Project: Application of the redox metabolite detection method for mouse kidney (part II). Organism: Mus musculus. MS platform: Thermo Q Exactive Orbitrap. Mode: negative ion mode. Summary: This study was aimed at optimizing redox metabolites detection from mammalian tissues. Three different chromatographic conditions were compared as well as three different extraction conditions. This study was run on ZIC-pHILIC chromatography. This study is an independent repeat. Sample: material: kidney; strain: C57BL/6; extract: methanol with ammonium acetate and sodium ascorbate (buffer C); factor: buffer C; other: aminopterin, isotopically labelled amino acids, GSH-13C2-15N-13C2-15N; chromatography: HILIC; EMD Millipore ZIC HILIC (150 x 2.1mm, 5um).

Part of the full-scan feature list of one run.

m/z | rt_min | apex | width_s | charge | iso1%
570.378 | 2.16 | 8.7e4 | 10 | 1 | 41
566.347 | 2.16 | 8.7e4 | 13 | - | -
173.118 | 2.16 | 7.9e4 | 9 | - | -
290.143 | 2.16 | 7.4e4 | 8 | - | -
554.312 | 2.18 | 3.5e5 | 16 | - | -
578.310 | 2.18 | 1.6e5 | 14 | 1 | 28
301.158 | 2.19 | 4.8e5 | 9 | 1 | 14
130.931 | 2.19 | 3.2e5 | 31 | - | -
559.336 | 2.19 | 3.1e5 | 13 | - | -
457.235 | 2.19 | 1.8e5 | 18 | 1 | 30
333.008 | 2.19 | 1.3e5 | 8 | - | -
127.113 | 2.19 | 1.3e5 | 7 | - | -
117.056 | 2.19 | 1.1e5 | 20 | - | -
464.278 | 2.19 | 1.1e5 | 11 | - | -
432.297 | 2.19 | 9.9e4 | 13 | - | -
407.221 | 2.19 | 8.5e4 | 13 | - | -
167.037 | 2.19 | 8.2e4 | 6 | - | -
569.366 | 2.19 | 7.9e4 | 13 | - | -
369.313 | 2.21 | 9.9e4 | 12 | - | -
242.140 | 2.21 | 4.5e5 | 6 | 1 | 9
233.075 | 2.21 | 1.5e5 | 12 | - | -
412.117 | 2.21 | 1.4e5 | 6 | - | -
555.315 | 2.21 | 1.4e5 | 10 | - | -
287.197 | 2.21 | 1.4e5 | 6 | - | -
199.134 | 2.21 | 1.1e5 | 21 | - | -
773.537 | 2.21 | 1.1e5 | 18 | - | -
261.646 | 2.21 | 1.0e5 | 6 | - | -
890.559 | 2.21 | 1.0e5 | 16 | - | -
217.018 | 2.21 | 9.8e4 | 6 | - | -
224.083 | 2.21 | 8.6e4 | 12 | - | -
639.399 | 2.21 | 7.8e4 | 16 | - | -
297.171 | 2.21 | 7.6e4 | 9 | - | -
528.294 | 2.21 | 7.5e4 | 15 | - | -
361.202 | 2.24 | 3.6e5 | 9 | - | -
141.092 | 2.24 | 3.1e5 | 10 | - | -
765.573 | 2.24 | 3.0e5 | 35 | - | -
250.064 | 2.24 | 1.3e5 | 11 | - | -
229.145 | 2.24 | 1.2e5 | 11 | - | -
826.563 | 2.24 | 9.4e4 | 18 | - | -
243.081 | 2.24 | 9.2e4 | 8 | - | -
